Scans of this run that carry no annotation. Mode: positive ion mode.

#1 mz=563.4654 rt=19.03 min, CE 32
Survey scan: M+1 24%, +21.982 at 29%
<peaks>
57.070, 2;
69.070, 2;
83.086, 2;
95.085, 1;
97.101, 2;
285.240, 2;
291.784, 1;
302.789, 3;
563.469, 100
</peaks>

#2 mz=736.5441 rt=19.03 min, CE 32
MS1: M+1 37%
<peaks>
74.097, 100;
184.073, 3
</peaks>

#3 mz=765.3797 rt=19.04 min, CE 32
<peaks>
102.092, 6;
102.128, 4;
319.993, 7;
420.100, 23;
460.131, 5;
496.129, 5;
536.166, 7;
552.194, 36;
592.226, 31;
607.259, 4;
608.256, 25;
632.254, 7;
648.290, 21;
663.315, 6;
664.319, 100;
696.310, 7;
719.372, 5;
765.380, 19
</peaks>

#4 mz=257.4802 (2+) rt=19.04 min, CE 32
<peaks>
80.948, 18;
125.027, 41;
140.069, 14;
166.947, 15;
180.961, 83;
182.940, 14;
194.976, 49;
196.956, 73;
202.888, 48;
203.883, 14;
210.972, 100;
217.883, 32;
218.881, 39;
219.883, 19;
220.886, 13;
224.988, 34;
227.456, 21;
243.000, 22
</peaks>

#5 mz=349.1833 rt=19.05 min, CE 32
<peaks>
80.948, 2;
81.062, 1;
82.945, 1;
139.017, 1;
200.878, 7;
214.894, 1;
216.874, 5;
217.876, 1;
218.891, 5;
228.872, 1;
232.905, 1;
268.989, 1;
272.981, 5;
302.794, 1;
302.946, 6;
303.163, 1;
320.959, 7;
349.183, 100
</peaks>

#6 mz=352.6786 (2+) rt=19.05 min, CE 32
<peaks>
57.070, 8;
147.117, 5;
191.143, 10;
203.874, 5;
230.059, 6;
246.091, 6;
262.049, 13;
271.110, 6;
278.080, 17;
279.083, 5;
291.077, 4;
305.943, 10;
323.954, 10;
324.647, 15;
344.662, 7;
352.679, 100;
403.204, 15;
459.266, 18
</peaks>

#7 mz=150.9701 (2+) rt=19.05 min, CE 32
<peaks>
56.943, 11;
72.937, 31;
74.953, 6;
86.953, 54;
88.933, 6;
88.968, 87;
89.940, 6;
90.948, 8;
102.948, 21;
104.963, 100;
106.944, 8;
106.964, 11;
108.959, 5;
116.947, 7;
118.979, 50;
122.975, 5;
136.954, 9;
136.990, 13
</peaks>

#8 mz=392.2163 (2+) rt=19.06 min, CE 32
<peaks>
57.070, 8;
147.117, 8;
262.048, 4;
278.080, 4;
279.078, 3;
324.647, 3;
344.664, 2;
352.678, 100;
353.179, 72;
353.677, 3;
359.690, 7;
360.187, 3;
360.693, 3;
370.735, 2;
377.739, 7;
378.239, 3;
403.203, 6;
459.268, 6
</peaks>

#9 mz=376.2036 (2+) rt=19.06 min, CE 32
<peaks>
90.977, 14;
106.933, 4;
191.144, 4;
241.143, 4;
262.053, 5;
266.982, 4;
278.083, 5;
278.945, 7;
281.884, 5;
296.956, 6;
330.405, 5;
334.877, 6;
339.407, 6;
348.408, 15;
352.679, 100;
353.178, 43;
361.900, 6;
459.269, 7
</peaks>

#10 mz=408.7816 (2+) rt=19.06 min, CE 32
<peaks>
57.070, 7;
86.097, 10;
184.073, 51;
259.001, 5;
279.080, 8;
293.153, 6;
294.155, 5;
352.678, 86;
353.179, 100;
353.678, 49;
360.191, 9;
360.690, 15;
361.191, 6;
399.278, 9;
399.776, 14;
400.276, 5;
403.201, 8;
459.265, 11
</peaks>

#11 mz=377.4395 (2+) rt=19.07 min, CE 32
<peaks>
278.942, 15;
296.954, 22;
312.371, 12;
316.958, 15;
328.403, 12;
340.402, 38;
340.901, 17;
346.920, 12;
348.911, 15;
349.409, 100;
349.910, 58;
353.179, 56;
353.677, 41;
354.178, 20;
356.419, 23;
356.915, 15;
358.411, 29;
358.914, 12
</peaks>

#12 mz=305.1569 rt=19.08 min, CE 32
<peaks>
51.940, 9;
67.935, 17;
84.938, 6;
102.948, 4;
201.866, 18;
202.873, 45;
203.880, 15;
216.890, 8;
217.856, 4;
218.868, 53;
219.875, 20;
220.884, 73;
221.885, 8;
230.867, 5;
234.899, 11;
242.905, 10;
290.962, 19;
305.158, 100
</peaks>

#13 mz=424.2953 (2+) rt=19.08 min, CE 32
<peaks>
86.097, 13;
125.000, 5;
184.074, 100;
256.003, 5;
259.002, 9;
264.268, 6;
293.151, 23;
293.653, 6;
294.159, 14;
300.160, 8;
398.777, 23;
399.278, 34;
399.776, 42;
408.285, 6;
408.782, 11;
415.289, 4;
415.790, 8;
552.311, 6
</peaks>

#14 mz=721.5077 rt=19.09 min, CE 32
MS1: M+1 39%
<peaks>
59.061, 100;
60.081, 3;
184.072, 14
</peaks>

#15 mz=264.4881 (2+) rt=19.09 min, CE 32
<peaks>
74.938, 8;
96.938, 10;
128.964, 8;
146.975, 20;
209.879, 6;
218.446, 8;
220.444, 24;
220.945, 7;
227.452, 100;
227.952, 34;
229.450, 12;
234.459, 48;
234.960, 13;
236.457, 49;
236.956, 15;
243.464, 21;
243.964, 8;
289.917, 14
</peaks>

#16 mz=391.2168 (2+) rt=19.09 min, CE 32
<peaks>
57.070, 71;
144.996, 21;
147.117, 97;
149.024, 100;
161.133, 13;
167.035, 20;
266.983, 13;
282.936, 44;
300.948, 36;
359.191, 62;
359.698, 28;
367.699, 14;
376.924, 29;
377.240, 52;
377.741, 21;
491.164, 16;
547.232, 19;
551.293, 13
</peaks>

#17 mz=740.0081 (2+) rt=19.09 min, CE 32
<peaks>
104.107, 7;
184.074, 43;
264.269, 27;
336.328, 6;
451.722, 10;
452.225, 13;
558.560, 11;
576.573, 6;
700.983, 7;
701.461, 11;
730.512, 54;
730.999, 66;
731.490, 39;
740.004, 100;
787.301, 5;
843.376, 18;
844.372, 13;
845.358, 5
</peaks>

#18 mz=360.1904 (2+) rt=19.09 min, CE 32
<peaks>
57.070, 11;
90.977, 10;
147.118, 7;
186.984, 5;
191.144, 6;
208.887, 7;
266.980, 7;
278.079, 7;
279.082, 5;
298.312, 8;
301.793, 9;
324.651, 8;
332.907, 8;
346.929, 13;
352.679, 100;
353.179, 76;
403.200, 11;
459.261, 13
</peaks>

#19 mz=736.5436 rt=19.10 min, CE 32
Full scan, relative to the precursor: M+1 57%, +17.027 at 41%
<peaks>
74.096, 100;
184.073, 6
</peaks>

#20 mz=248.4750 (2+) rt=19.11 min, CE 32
<peaks>
96.938, 12;
115.076, 15;
146.975, 24;
147.990, 24;
159.065, 43;
186.007, 15;
188.022, 63;
189.008, 27;
220.446, 29;
220.946, 15;
227.452, 100;
227.952, 22;
229.448, 24;
233.154, 19;
234.031, 24;
236.456, 38;
236.956, 14;
289.918, 21
</peaks>

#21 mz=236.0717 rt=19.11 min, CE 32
<peaks>
51.941, 18;
83.930, 15;
104.948, 10;
105.033, 15;
106.964, 16;
107.962, 100;
108.959, 20;
119.951, 10;
125.972, 33;
127.968, 14;
130.943, 13;
174.006, 79;
175.997, 18;
176.022, 46;
189.957, 14;
190.038, 10;
208.047, 11;
221.953, 17
</peaks>

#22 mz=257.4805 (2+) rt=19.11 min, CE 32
<peaks>
80.948, 11;
125.026, 37;
140.068, 11;
146.974, 10;
166.946, 17;
180.961, 76;
182.940, 15;
194.977, 39;
196.956, 71;
197.958, 13;
202.886, 37;
203.883, 13;
210.972, 100;
214.965, 11;
217.884, 30;
218.883, 33;
219.883, 16;
224.987, 30
</peaks>

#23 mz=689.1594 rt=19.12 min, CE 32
<peaks>
65.015, 2;
73.047, 5;
73.105, 2;
99.032, 2;
100.940, 2;
205.999, 2;
207.029, 2;
227.042, 2;
301.061, 2;
361.024, 3;
362.038, 3;
425.883, 2;
432.090, 2;
433.090, 2;
689.162, 100
</peaks>

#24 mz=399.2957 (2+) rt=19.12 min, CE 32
<peaks>
57.070, 10;
63.839, 7;
64.977, 8;
80.948, 10;
86.097, 26;
95.617, 8;
105.034, 17;
180.955, 10;
184.073, 100;
217.012, 8;
264.268, 9;
293.149, 15;
364.400, 10;
369.211, 11;
384.972, 13;
390.291, 50;
390.793, 16;
399.298, 92
</peaks>

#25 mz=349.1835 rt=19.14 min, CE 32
<peaks>
51.941, 1;
52.002, 1;
80.948, 1;
82.944, 1;
84.937, 1;
139.015, 2;
200.880, 7;
201.883, 1;
216.875, 6;
217.877, 1;
218.891, 7;
240.909, 1;
268.987, 1;
272.983, 7;
302.947, 7;
320.958, 9;
349.183, 100
</peaks>

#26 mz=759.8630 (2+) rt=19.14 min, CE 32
<peaks>
125.000, 5;
184.074, 100;
185.077, 4
</peaks>

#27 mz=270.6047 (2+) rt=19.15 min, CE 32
<peaks>
108.942, 24;
108.960, 23;
109.961, 23;
110.957, 60;
198.881, 44;
199.889, 63;
200.898, 100;
201.894, 46;
213.907, 23;
214.914, 98;
216.891, 66;
217.890, 41;
218.890, 78;
223.953, 36;
224.950, 75;
238.967, 28;
241.967, 35;
242.961, 60
</peaks>

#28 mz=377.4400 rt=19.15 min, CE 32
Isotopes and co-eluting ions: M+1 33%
<peaks>
90.977, 11;
202.875, 13;
218.870, 14;
278.943, 15;
296.954, 24;
321.380, 23;
328.401, 28;
328.900, 15;
337.409, 18;
340.406, 32;
340.904, 18;
348.832, 10;
348.918, 10;
349.407, 100;
349.908, 63;
356.414, 10;
358.413, 23;
358.915, 14
</peaks>

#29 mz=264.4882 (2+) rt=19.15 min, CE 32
<peaks>
74.938, 7;
96.938, 10;
128.965, 7;
146.975, 20;
209.878, 7;
218.449, 7;
220.444, 23;
220.944, 8;
227.451, 100;
227.952, 36;
229.449, 11;
234.459, 50;
234.960, 17;
236.457, 47;
236.956, 17;
241.864, 7;
243.465, 19;
289.917, 15
</peaks>

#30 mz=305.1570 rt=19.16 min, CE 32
<peaks>
51.940, 10;
67.935, 18;
84.938, 5;
201.866, 21;
202.874, 49;
203.880, 15;
216.890, 8;
217.857, 5;
218.868, 62;
219.875, 24;
220.884, 80;
221.885, 8;
230.866, 6;
234.900, 13;
242.905, 11;
276.851, 6;
290.963, 23;
305.158, 100
</peaks>

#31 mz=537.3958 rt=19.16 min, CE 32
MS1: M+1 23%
<peaks>
57.007, 1;
75.016, 1;
80.947, 1;
369.201, 1;
507.522, 1;
537.396, 100
</peaks>

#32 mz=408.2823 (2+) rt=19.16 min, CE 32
<peaks>
80.948, 23;
86.097, 32;
93.070, 13;
95.086, 14;
104.108, 14;
184.074, 100;
256.003, 18;
259.002, 17;
279.139, 26;
302.793, 22;
352.678, 20;
353.176, 23;
382.812, 13;
391.813, 23;
398.782, 54;
399.280, 28;
399.774, 36;
400.816, 19
</peaks>

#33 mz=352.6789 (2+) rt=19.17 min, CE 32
<peaks>
80.948, 14;
202.872, 27;
203.873, 47;
204.874, 21;
217.891, 10;
218.865, 16;
219.865, 32;
220.875, 22;
221.884, 48;
222.884, 14;
273.939, 10;
291.950, 20;
305.943, 82;
306.942, 36;
323.954, 100;
324.957, 42;
337.966, 10;
352.679, 46
</peaks>

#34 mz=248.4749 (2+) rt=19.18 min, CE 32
<peaks>
96.938, 15;
115.076, 17;
146.974, 39;
147.991, 26;
159.066, 48;
186.007, 27;
188.022, 57;
189.007, 28;
220.443, 41;
220.946, 18;
227.452, 100;
227.952, 37;
229.450, 32;
233.156, 19;
234.030, 24;
236.456, 52;
236.957, 17;
289.918, 25
</peaks>

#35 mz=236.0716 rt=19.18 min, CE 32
<peaks>
51.940, 20;
83.930, 12;
90.976, 10;
105.033, 16;
106.944, 10;
106.964, 20;
107.962, 100;
108.959, 18;
125.972, 34;
127.968, 17;
130.943, 13;
174.006, 81;
176.022, 46;
190.036, 10;
207.968, 14;
208.050, 17;
221.954, 20;
222.028, 11
</peaks>

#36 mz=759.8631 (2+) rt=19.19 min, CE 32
<peaks>
125.000, 5;
184.073, 100
</peaks>

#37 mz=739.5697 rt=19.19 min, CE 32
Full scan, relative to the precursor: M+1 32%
<peaks>
74.097, 1;
128.021, 1;
256.185, 1;
739.569, 100
</peaks>

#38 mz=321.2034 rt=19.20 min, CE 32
<peaks>
70.942, 13;
72.937, 13;
84.938, 16;
163.006, 11;
188.878, 39;
189.885, 11;
202.886, 11;
204.873, 57;
205.881, 17;
206.889, 89;
218.891, 20;
220.862, 27;
221.881, 20;
222.883, 70;
288.929, 20;
292.951, 14;
306.940, 100;
307.943, 14
</peaks>

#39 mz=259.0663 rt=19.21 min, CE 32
<peaks>
51.940, 6;
67.935, 8;
144.959, 4;
167.019, 10;
183.018, 5;
185.029, 29;
197.029, 16;
201.025, 8;
201.866, 13;
203.883, 5;
212.972, 5;
215.040, 95;
218.868, 29;
219.876, 20;
220.884, 7;
227.051, 8;
231.040, 5;
245.051, 100
</peaks>

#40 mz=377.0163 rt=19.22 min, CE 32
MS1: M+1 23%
<peaks>
80.947, 17;
90.976, 19;
202.873, 17;
218.868, 9;
278.943, 23;
296.953, 29;
310.974, 10;
314.964, 13;
316.373, 10;
321.378, 13;
328.400, 18;
340.406, 33;
346.920, 12;
348.410, 23;
348.916, 10;
349.408, 100;
356.418, 14;
358.415, 19
</peaks>

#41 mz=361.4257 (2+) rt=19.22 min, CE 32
<peaks>
80.948, 64;
90.977, 78;
186.984, 51;
206.870, 32;
208.884, 39;
222.894, 24;
245.050, 41;
312.973, 37;
328.907, 38;
332.907, 64;
340.408, 48;
342.991, 56;
346.929, 100;
347.933, 39;
349.404, 49;
353.171, 26;
353.681, 38;
358.413, 24
</peaks>

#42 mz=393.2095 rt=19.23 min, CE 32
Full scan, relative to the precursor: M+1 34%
<peaks>
57.070, 2;
80.948, 3;
149.060, 2;
259.103, 2;
266.983, 2;
271.267, 1;
349.405, 4;
353.181, 9;
353.675, 3;
393.206, 100
</peaks>

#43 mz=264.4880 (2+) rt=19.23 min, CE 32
<peaks>
74.938, 7;
96.937, 10;
128.965, 7;
146.974, 18;
208.885, 6;
209.876, 7;
218.446, 8;
220.443, 20;
220.944, 6;
227.451, 100;
227.952, 32;
229.449, 10;
234.459, 45;
234.960, 13;
236.457, 40;
236.957, 15;
243.465, 16;
289.917, 14
</peaks>

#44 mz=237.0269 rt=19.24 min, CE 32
<peaks>
71.049, 20;
73.047, 9;
76.933, 11;
93.936, 10;
94.944, 9;
106.944, 50;
108.959, 100;
120.959, 12;
122.975, 12;
126.970, 10;
148.972, 10;
150.990, 13;
177.007, 8;
191.019, 18;
207.067, 8;
209.035, 11;
222.953, 19;
223.064, 49
</peaks>

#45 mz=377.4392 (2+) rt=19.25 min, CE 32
<peaks>
90.977, 9;
278.943, 14;
296.953, 14;
316.960, 12;
321.378, 10;
328.399, 14;
328.899, 11;
331.398, 10;
337.405, 14;
340.403, 28;
340.904, 14;
347.410, 10;
348.912, 13;
349.408, 100;
349.909, 49;
356.415, 14;
358.415, 28;
358.907, 9
</peaks>

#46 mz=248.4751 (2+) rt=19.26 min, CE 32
<peaks>
96.938, 14;
99.044, 13;
146.974, 30;
147.991, 24;
159.067, 45;
186.008, 20;
188.022, 48;
189.006, 30;
217.010, 18;
220.443, 34;
220.945, 14;
227.451, 100;
227.952, 37;
229.449, 22;
233.156, 19;
234.029, 30;
236.457, 33;
289.918, 23
</peaks>

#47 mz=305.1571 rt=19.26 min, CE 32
<peaks>
51.940, 11;
67.935, 18;
84.938, 6;
201.866, 21;
202.873, 51;
203.880, 17;
216.890, 9;
218.868, 61;
219.875, 24;
220.884, 81;
221.886, 8;
230.866, 6;
232.884, 5;
234.900, 13;
242.904, 11;
276.852, 5;
290.962, 21;
305.158, 100
</peaks>

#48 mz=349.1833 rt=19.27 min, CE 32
<peaks>
80.948, 1;
82.944, 1;
139.016, 2;
200.878, 5;
201.886, 1;
214.898, 1;
216.872, 5;
217.880, 1;
218.891, 6;
228.875, 1;
268.993, 1;
269.219, 1;
272.983, 7;
302.803, 1;
302.948, 8;
320.961, 9;
338.970, 1;
349.183, 100
</peaks>

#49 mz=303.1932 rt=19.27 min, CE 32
<peaks>
199.874, 19;
200.880, 56;
201.886, 17;
216.874, 63;
217.884, 20;
218.891, 100;
226.884, 18;
230.872, 27;
232.895, 28;
244.889, 62;
256.844, 19;
256.896, 28;
257.840, 30;
274.853, 26;
274.909, 89;
275.848, 42;
288.972, 27;
303.192, 48
</peaks>

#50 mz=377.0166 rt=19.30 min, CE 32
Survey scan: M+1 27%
<peaks>
90.977, 10;
202.874, 21;
218.867, 14;
220.886, 13;
260.933, 11;
278.945, 11;
296.953, 26;
314.960, 12;
316.961, 14;
321.376, 14;
328.397, 21;
337.407, 13;
339.408, 10;
340.403, 32;
348.410, 22;
348.914, 14;
349.408, 100;
358.414, 23
</peaks>

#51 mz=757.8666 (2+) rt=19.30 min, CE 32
<peaks>
184.074, 63;
291.806, 12;
303.806, 14;
405.879, 19;
435.926, 15;
439.914, 29;
453.926, 16;
584.914, 16;
594.901, 30;
596.896, 29;
598.894, 100;
599.887, 27;
612.900, 39;
755.875, 13;
757.869, 65;
771.865, 13;
916.852, 32;
917.841, 17
</peaks>

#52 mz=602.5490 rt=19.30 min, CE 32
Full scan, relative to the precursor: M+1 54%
<peaks>
66.946, 3;
104.006, 4;
159.018, 4;
252.270, 32;
602.549, 100
</peaks>

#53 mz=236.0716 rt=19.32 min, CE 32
<peaks>
51.940, 19;
83.930, 15;
90.977, 13;
105.033, 17;
106.964, 21;
107.962, 100;
108.960, 25;
125.972, 41;
127.968, 14;
130.944, 14;
174.006, 82;
175.998, 23;
176.023, 42;
189.955, 17;
207.967, 16;
208.051, 16;
221.956, 13;
222.028, 13
</peaks>

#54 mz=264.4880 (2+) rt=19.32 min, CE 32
<peaks>
74.938, 7;
96.938, 10;
128.964, 9;
146.975, 20;
209.878, 6;
218.447, 7;
220.444, 25;
220.945, 7;
227.452, 100;
227.952, 36;
229.449, 12;
234.459, 44;
234.960, 17;
236.457, 41;
236.956, 13;
243.465, 16;
243.965, 6;
289.918, 15
</peaks>

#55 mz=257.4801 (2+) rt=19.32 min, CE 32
<peaks>
80.948, 19;
125.027, 33;
166.946, 18;
180.962, 82;
194.976, 41;
196.956, 75;
197.956, 14;
202.885, 35;
203.882, 17;
210.930, 11;
210.972, 100;
214.967, 14;
217.881, 29;
218.881, 29;
219.879, 16;
224.989, 35;
227.451, 20;
243.000, 17
</peaks>

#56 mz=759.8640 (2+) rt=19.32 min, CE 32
<peaks>
125.000, 5;
184.074, 100;
405.875, 2;
439.915, 6;
453.930, 2;
596.902, 3;
598.891, 17;
599.893, 6;
757.870, 4
</peaks>

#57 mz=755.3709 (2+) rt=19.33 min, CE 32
<peaks>
109.100, 26;
214.054, 19;
337.274, 74;
339.292, 83;
340.293, 18;
365.305, 100;
390.276, 32;
416.282, 20;
418.299, 24;
439.923, 22;
451.329, 20;
452.323, 25;
469.324, 21;
470.336, 29;
598.878, 22;
613.548, 98;
614.543, 38;
661.509, 19
</peaks>

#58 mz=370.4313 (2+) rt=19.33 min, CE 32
<peaks>
202.874, 52;
218.868, 26;
220.884, 28;
286.929, 15;
292.924, 20;
304.941, 97;
310.933, 49;
311.295, 71;
322.952, 100;
324.950, 24;
328.945, 14;
333.396, 10;
335.393, 14;
336.971, 17;
342.403, 18;
342.884, 17;
342.964, 9;
349.909, 9
</peaks>

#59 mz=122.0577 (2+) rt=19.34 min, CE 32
<peaks>
57.935, 18;
58.933, 3;
59.931, 7;
59.941, 8;
60.938, 23;
75.935, 4;
76.933, 12;
77.941, 6;
89.962, 12;
90.949, 49;
93.936, 20;
94.944, 10;
104.948, 5;
105.951, 4;
106.944, 100;
107.972, 21;
108.959, 49;
118.958, 11
</peaks>

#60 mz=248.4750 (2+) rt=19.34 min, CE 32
<peaks>
96.938, 19;
146.975, 35;
147.991, 21;
159.065, 42;
186.006, 20;
188.022, 55;
189.009, 21;
217.012, 13;
220.041, 14;
220.442, 31;
227.452, 100;
227.953, 28;
229.450, 17;
234.028, 29;
234.459, 14;
236.456, 47;
236.958, 19;
289.920, 23
</peaks>

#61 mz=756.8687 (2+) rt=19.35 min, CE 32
<peaks>
184.075, 33;
336.188, 25;
405.876, 25;
439.920, 45;
453.915, 18;
582.867, 22;
584.918, 30;
594.894, 22;
596.896, 67;
598.894, 100;
599.897, 33;
612.908, 37;
697.493, 18;
758.861, 30;
771.877, 19;
914.833, 26;
915.818, 21;
916.835, 21
</peaks>

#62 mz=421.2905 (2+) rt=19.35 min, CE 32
<peaks>
80.949, 5;
86.096, 21;
125.000, 6;
184.073, 100;
251.121, 7;
256.006, 7;
259.001, 7;
262.255, 7;
318.175, 6;
335.172, 4;
336.186, 9;
337.184, 11;
355.196, 6;
404.818, 5;
411.786, 32;
412.288, 12;
412.785, 43;
506.362, 23
</peaks>

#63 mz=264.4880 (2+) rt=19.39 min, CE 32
<peaks>
96.938, 11;
128.964, 9;
146.975, 20;
209.876, 7;
210.878, 7;
218.447, 7;
220.444, 23;
220.946, 7;
227.452, 100;
227.952, 35;
229.449, 12;
234.459, 48;
234.960, 18;
236.457, 39;
236.956, 16;
241.858, 7;
243.465, 14;
289.919, 14
</peaks>

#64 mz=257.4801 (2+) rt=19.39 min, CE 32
<peaks>
80.948, 14;
87.081, 9;
125.027, 35;
166.947, 15;
180.962, 70;
182.940, 9;
194.977, 36;
196.956, 58;
202.886, 31;
203.883, 13;
210.972, 100;
214.965, 10;
217.884, 26;
218.881, 32;
219.879, 10;
224.987, 28;
227.454, 15;
242.999, 17
</peaks>

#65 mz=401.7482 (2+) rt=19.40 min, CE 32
<peaks>
57.070, 40;
67.055, 23;
69.070, 21;
71.085, 30;
77.124, 20;
80.948, 24;
83.086, 38;
95.085, 35;
97.101, 21;
109.101, 23;
118.368, 21;
215.955, 33;
216.955, 80;
271.981, 61;
272.979, 21;
283.263, 100;
312.298, 52;
356.211, 22
</peaks>

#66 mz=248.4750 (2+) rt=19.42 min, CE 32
<peaks>
96.938, 14;
128.964, 15;
146.974, 30;
147.993, 29;
159.066, 47;
186.007, 22;
188.022, 56;
189.007, 22;
220.445, 38;
220.947, 16;
227.452, 100;
227.954, 33;
229.450, 26;
233.153, 21;
234.031, 29;
236.458, 39;
236.958, 23;
289.920, 26
</peaks>

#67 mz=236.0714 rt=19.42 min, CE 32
<peaks>
51.940, 15;
83.930, 14;
90.976, 12;
104.948, 11;
105.034, 14;
106.943, 11;
106.963, 21;
107.962, 100;
108.959, 20;
125.972, 38;
127.967, 16;
130.943, 16;
174.006, 85;
175.997, 21;
176.022, 37;
193.998, 13;
208.050, 15;
221.953, 15
</peaks>

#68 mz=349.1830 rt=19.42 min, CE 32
<peaks>
64.977, 1;
65.940, 1;
80.948, 2;
84.936, 1;
139.016, 2;
196.971, 1;
200.879, 7;
201.885, 1;
214.897, 1;
216.874, 6;
217.883, 1;
218.890, 7;
268.992, 1;
272.981, 8;
302.946, 8;
320.960, 11;
334.966, 1;
349.183, 100
</peaks>

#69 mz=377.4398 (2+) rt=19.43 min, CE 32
<peaks>
90.977, 10;
202.875, 10;
278.941, 14;
296.952, 11;
316.959, 11;
321.376, 12;
321.871, 9;
328.400, 19;
328.903, 9;
331.394, 9;
340.402, 31;
348.913, 13;
349.409, 100;
349.907, 57;
356.415, 19;
356.917, 11;
358.413, 19;
358.914, 13
</peaks>

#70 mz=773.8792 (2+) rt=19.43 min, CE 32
<peaks>
125.000, 6;
184.073, 100;
302.812, 7;
435.924, 7;
439.916, 25;
453.923, 6;
584.906, 12;
596.896, 11;
598.892, 47;
599.891, 14;
612.900, 11;
626.879, 7;
632.568, 12;
757.868, 22;
758.869, 9;
771.860, 6;
916.846, 15;
917.847, 8
</peaks>

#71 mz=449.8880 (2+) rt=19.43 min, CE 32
<peaks>
80.948, 19;
89.292, 21;
90.977, 19;
160.327, 18;
203.881, 25;
217.856, 22;
242.560, 23;
291.807, 32;
303.807, 60;
307.804, 44;
321.814, 26;
349.811, 20;
359.839, 21;
405.873, 42;
419.851, 100;
423.893, 26;
467.906, 34
</peaks>

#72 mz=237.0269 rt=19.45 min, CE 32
<peaks>
71.049, 21;
76.933, 10;
93.936, 10;
94.944, 10;
106.944, 47;
108.959, 100;
120.959, 11;
122.975, 10;
126.970, 12;
148.973, 11;
150.991, 10;
189.006, 7;
191.019, 17;
205.003, 9;
207.067, 10;
209.031, 10;
222.952, 19;
223.063, 46
</peaks>

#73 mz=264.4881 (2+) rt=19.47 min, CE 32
<peaks>
74.938, 7;
96.938, 10;
128.964, 8;
146.974, 18;
209.877, 9;
218.448, 7;
220.443, 25;
220.945, 7;
227.451, 100;
227.952, 32;
229.449, 12;
234.459, 42;
234.960, 17;
236.457, 43;
236.956, 15;
241.861, 6;
243.465, 18;
289.918, 14
</peaks>

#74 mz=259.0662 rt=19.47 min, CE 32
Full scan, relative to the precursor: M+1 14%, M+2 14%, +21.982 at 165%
<peaks>
51.940, 5;
67.935, 7;
102.948, 5;
167.020, 8;
183.016, 5;
185.029, 31;
197.030, 14;
201.023, 9;
201.866, 12;
203.882, 6;
212.972, 5;
213.031, 4;
215.040, 100;
218.868, 27;
219.876, 23;
220.883, 5;
227.049, 7;
245.051, 100
</peaks>

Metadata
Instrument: Thermo Q Exactive HF-X Orbitrap
Run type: pooled QC
Sample: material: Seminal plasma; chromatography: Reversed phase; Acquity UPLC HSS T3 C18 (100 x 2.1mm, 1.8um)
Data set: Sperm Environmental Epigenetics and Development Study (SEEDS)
